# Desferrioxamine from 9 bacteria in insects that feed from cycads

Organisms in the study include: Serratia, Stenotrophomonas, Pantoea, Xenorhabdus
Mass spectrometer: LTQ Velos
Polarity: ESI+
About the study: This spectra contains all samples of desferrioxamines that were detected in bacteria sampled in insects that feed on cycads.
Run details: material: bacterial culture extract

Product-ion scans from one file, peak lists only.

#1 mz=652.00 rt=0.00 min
227.059/0.017
244.017/0.505
310.132/0.017
314.088/0.028
381.169/0.025
409.170/0.122
427.141/0.010
440.127/1.000
506.105/0.017
539.071/0.015
617.145/0.021
634.156/0.057
635.161/0.017

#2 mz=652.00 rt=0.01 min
226.992/0.015
244.022/0.515
310.113/0.015
314.098/0.029
381.212/0.027
409.153/0.118
427.138/0.012
440.119/1.000
506.148/0.018
539.077/0.017
617.125/0.019
634.148/0.063
635.146/0.021

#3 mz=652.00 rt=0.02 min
226.988/0.018
244.011/0.526
310.115/0.017
314.082/0.028
381.173/0.028
409.163/0.127
424.082/0.012
427.110/0.012
440.106/1.000
506.137/0.018
539.046/0.018
617.136/0.024
634.125/0.066
635.131/0.021

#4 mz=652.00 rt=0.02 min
226.993/0.014
244.034/0.524
310.130/0.017
314.091/0.025
381.185/0.028
409.177/0.128
440.140/1.000
506.174/0.016
539.030/0.017
617.129/0.021
634.157/0.053
635.145/0.024

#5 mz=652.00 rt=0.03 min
226.973/0.018
244.016/0.525
310.108/0.016
314.096/0.027
381.167/0.027
409.148/0.139
424.083/0.013
440.083/1.000
506.119/0.015
539.056/0.018
617.096/0.022
634.129/0.058
635.098/0.025

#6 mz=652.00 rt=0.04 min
226.994/0.017
244.026/0.526
310.116/0.015
314.086/0.027
381.197/0.028
409.173/0.130
427.147/0.012
440.107/1.000
506.216/0.018
539.073/0.017
617.135/0.021
634.156/0.058
635.137/0.025

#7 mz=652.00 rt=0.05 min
226.992/0.018
244.018/0.529
310.113/0.015
314.091/0.028
381.177/0.029
409.164/0.133
424.113/0.011
440.121/1.000
506.133/0.016
539.082/0.020
617.126/0.018
634.146/0.060
635.130/0.020

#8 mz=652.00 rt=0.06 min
227.005/0.016
244.043/0.520
310.157/0.013
314.112/0.025
381.202/0.029
409.177/0.124
424.139/0.010
427.145/0.012
440.129/1.000
506.179/0.015
539.102/0.016
617.133/0.021
634.174/0.065
635.191/0.022

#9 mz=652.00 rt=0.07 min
226.998/0.015
244.030/0.538
310.126/0.015
314.106/0.023
381.189/0.027
409.173/0.131
424.102/0.011
427.132/0.011
440.123/1.000
506.131/0.016
539.084/0.015
617.125/0.019
634.148/0.056
635.151/0.020

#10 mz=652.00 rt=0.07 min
226.989/0.016
244.019/0.530
310.127/0.017
314.103/0.026
381.187/0.026
409.155/0.131
427.104/0.012
440.103/1.000
506.138/0.020
539.062/0.017
617.111/0.021
634.129/0.058
635.117/0.022

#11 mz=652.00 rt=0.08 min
226.969/0.017
244.007/0.534
310.131/0.016
314.088/0.024
381.170/0.030
409.137/0.136
440.103/1.000
506.129/0.016
539.013/0.017
617.140/0.022
634.113/0.060
635.089/0.018

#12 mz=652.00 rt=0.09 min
227.006/0.018
244.035/0.510
310.132/0.017
314.110/0.026
381.201/0.029
409.168/0.121
427.146/0.011
440.132/1.000
506.137/0.016
539.100/0.019
617.138/0.021
634.158/0.059
635.150/0.019

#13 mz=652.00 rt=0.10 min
226.999/0.014
244.031/0.513
310.144/0.015
314.107/0.024
381.189/0.027
409.191/0.129
424.202/0.010
440.135/1.000
506.170/0.015
539.112/0.017
617.161/0.020
634.178/0.055
635.171/0.021

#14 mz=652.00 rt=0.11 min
227.002/0.014
244.021/0.539
310.163/0.016
314.094/0.028
381.170/0.026
409.180/0.131
424.102/0.010
427.115/0.011
440.122/1.000
506.151/0.014
539.088/0.015
617.106/0.019
634.137/0.059
635.138/0.023

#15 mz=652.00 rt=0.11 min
227.000/0.016
244.033/0.532
310.126/0.015
314.107/0.026
381.183/0.028
409.174/0.139
427.158/0.013
440.128/1.000
506.144/0.015
539.075/0.016
617.132/0.021
634.159/0.059
635.153/0.021

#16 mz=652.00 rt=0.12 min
226.994/0.017
244.028/0.534
310.115/0.017
314.108/0.034
381.169/0.025
409.179/0.139
427.201/0.013
440.125/1.000
506.155/0.016
539.091/0.014
617.124/0.022
634.178/0.070
635.173/0.025

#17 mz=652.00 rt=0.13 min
227.015/0.017
244.033/0.523
310.133/0.015
314.091/0.028
381.198/0.026
409.181/0.128
424.120/0.011
427.191/0.014
440.124/1.000
506.165/0.017
539.105/0.014
617.090/0.021
634.155/0.065
635.157/0.023

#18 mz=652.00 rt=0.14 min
227.015/0.012
244.041/0.396
310.154/0.012
314.112/0.020
381.189/0.020
409.171/0.099
440.254/1.000
506.127/0.013
539.079/0.012
617.151/0.016
634.155/0.050
635.139/0.017

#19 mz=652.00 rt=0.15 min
227.003/0.015
244.030/0.445
310.131/0.014
314.106/0.019
381.173/0.020
409.164/0.107
440.156/1.000
506.128/0.013
539.097/0.014
617.115/0.016
634.152/0.047
635.142/0.018

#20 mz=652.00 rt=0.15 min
226.974/0.017
244.019/0.527
310.128/0.014
314.088/0.027
381.155/0.031
409.152/0.134
424.122/0.010
427.116/0.011
440.104/1.000
506.140/0.017
539.045/0.019
617.089/0.017
634.121/0.060
635.129/0.020

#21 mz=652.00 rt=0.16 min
226.980/0.017
244.013/0.535
310.123/0.015
314.089/0.025
381.161/0.027
409.147/0.133
427.139/0.011
440.104/1.000
506.130/0.015
539.049/0.017
617.094/0.020
634.132/0.059
635.127/0.022

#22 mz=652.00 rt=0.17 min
227.018/0.015
244.042/0.510
310.169/0.016
314.106/0.023
381.200/0.026
409.179/0.134
427.161/0.010
440.142/1.000
506.158/0.016
539.099/0.015
617.157/0.019
634.188/0.059
635.162/0.021

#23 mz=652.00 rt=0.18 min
227.004/0.017
244.017/0.532
310.103/0.015
314.096/0.026
381.162/0.026
409.162/0.130
424.085/0.011
440.107/1.000
506.133/0.017
539.105/0.017
617.065/0.020
634.149/0.062
635.123/0.022

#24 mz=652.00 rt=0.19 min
226.988/0.017
244.026/0.553
310.117/0.016
314.066/0.028
381.174/0.026
409.147/0.128
427.144/0.010
440.099/1.000
506.079/0.019
539.009/0.017
617.088/0.021
634.124/0.065
635.111/0.020

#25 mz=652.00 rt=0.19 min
227.000/0.017
244.035/0.535
310.130/0.015
314.106/0.026
381.157/0.029
409.168/0.129
424.131/0.012
427.100/0.011
440.117/1.000
506.126/0.016
539.085/0.015
617.159/0.018
634.164/0.055
635.136/0.020

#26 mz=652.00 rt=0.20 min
227.023/0.017
244.030/0.534
310.134/0.015
314.105/0.025
381.201/0.029
409.172/0.130
424.123/0.010
427.146/0.011
440.131/1.000
506.125/0.017
539.075/0.016
617.155/0.019
634.176/0.061
635.147/0.021

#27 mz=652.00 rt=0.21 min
226.975/0.016
244.019/0.546
310.106/0.015
314.081/0.027
381.158/0.030
409.163/0.132
427.104/0.011
440.112/1.000
506.140/0.014
539.042/0.015
617.121/0.019
634.134/0.060
635.129/0.022

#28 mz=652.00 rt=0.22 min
227.019/0.017
244.037/0.520
310.119/0.015
314.123/0.025
381.177/0.028
409.181/0.135
440.132/1.000
506.158/0.015
539.066/0.018
617.145/0.020
634.149/0.064
635.171/0.024

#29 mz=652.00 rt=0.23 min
226.986/0.017
244.029/0.513
310.157/0.017
314.103/0.028
381.172/0.027
409.166/0.122
424.104/0.011
427.149/0.010
440.120/1.000
506.148/0.015
539.094/0.015
617.118/0.019
634.147/0.067
635.143/0.025

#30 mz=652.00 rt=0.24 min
227.024/0.016
244.047/0.514
310.111/0.015
314.102/0.025
381.193/0.027
409.193/0.136
427.144/0.011
440.140/1.000
506.180/0.017
539.113/0.016
617.170/0.021
634.182/0.059
635.159/0.020

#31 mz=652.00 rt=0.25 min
227.010/0.017
244.026/0.520
310.138/0.014
314.104/0.026
381.210/0.026
409.164/0.127
424.096/0.010
440.121/1.000
506.142/0.015
539.080/0.017
617.121/0.019
634.173/0.057
635.185/0.020

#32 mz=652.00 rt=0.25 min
227.007/0.017
244.034/0.538
310.124/0.014
314.079/0.025
381.173/0.027
409.166/0.131
424.077/0.011
427.247/0.012
440.120/1.000
506.110/0.016
539.075/0.018
617.071/0.019
634.126/0.063
635.126/0.024

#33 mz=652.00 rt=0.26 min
227.008/0.016
244.027/0.534
310.126/0.015
314.115/0.028
381.197/0.033
409.170/0.128
427.151/0.011
440.118/1.000
506.125/0.017
539.098/0.016
617.131/0.019
634.156/0.060
635.130/0.021

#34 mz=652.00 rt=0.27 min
226.982/0.017
244.012/0.529
310.110/0.019
314.084/0.028
381.164/0.028
409.145/0.139
424.084/0.011
427.100/0.011
440.118/1.000
506.133/0.017
539.051/0.016
617.100/0.023
634.136/0.059
635.131/0.019

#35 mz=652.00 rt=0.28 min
226.999/0.016
244.029/0.524
310.135/0.016
314.097/0.028
381.192/0.030
409.185/0.130
427.153/0.011
440.130/1.000
506.132/0.015
539.115/0.016
617.140/0.020
634.145/0.059
635.135/0.018

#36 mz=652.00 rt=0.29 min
227.004/0.015
244.025/0.522
310.135/0.015
314.092/0.024
381.168/0.027
409.172/0.130
427.117/0.012
440.116/1.000
506.114/0.017
539.078/0.014
617.089/0.022
634.151/0.060
635.138/0.021

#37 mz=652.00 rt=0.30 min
227.010/0.017
244.024/0.519
310.150/0.013
314.102/0.025
381.202/0.029
409.165/0.133
424.086/0.011
440.122/1.000
506.118/0.015
539.058/0.017
617.125/0.021
634.163/0.058
635.114/0.019

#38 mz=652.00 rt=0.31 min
227.002/0.017
244.021/0.516
310.117/0.017
314.105/0.024
381.176/0.028
409.155/0.133
427.136/0.010
440.125/1.000
506.121/0.016
539.074/0.016
617.138/0.020
634.144/0.060
635.134/0.021

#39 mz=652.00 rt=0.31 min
226.990/0.018
244.023/0.521
310.131/0.017
314.083/0.024
381.176/0.024
409.165/0.130
427.221/0.010
440.105/1.000
506.113/0.014
539.045/0.016
617.089/0.017
634.110/0.059
635.106/0.019

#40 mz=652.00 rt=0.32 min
227.006/0.017
244.043/0.516
310.141/0.016
314.107/0.025
381.207/0.030
409.181/0.123
440.111/1.000
506.139/0.015
539.087/0.018
617.121/0.021
634.155/0.059
635.155/0.021

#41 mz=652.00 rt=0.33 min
226.983/0.017
244.017/0.522
310.144/0.013
314.092/0.024
381.172/0.027
409.162/0.128
440.095/1.000
506.123/0.016
539.054/0.016
617.102/0.021
634.136/0.063
635.131/0.021

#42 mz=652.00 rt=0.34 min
226.992/0.016
244.038/0.510
310.148/0.016
314.105/0.021
381.181/0.034
409.196/0.135
424.115/0.011
440.134/1.000
506.154/0.017
539.107/0.017
617.138/0.018
634.176/0.060
635.172/0.020

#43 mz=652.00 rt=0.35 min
227.001/0.020
244.019/0.533
310.201/0.016
314.096/0.028
381.184/0.027
409.178/0.132
424.114/0.012
427.152/0.010
440.112/1.000
506.117/0.016
539.073/0.017
617.116/0.022
634.140/0.060
635.159/0.022

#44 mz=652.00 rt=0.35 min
227.010/0.017
244.048/0.501
310.175/0.015
314.139/0.024
381.181/0.029
409.191/0.117
424.146/0.010
427.141/0.012
440.130/1.000
506.125/0.016
539.107/0.017
617.156/0.021
634.192/0.064
635.152/0.019
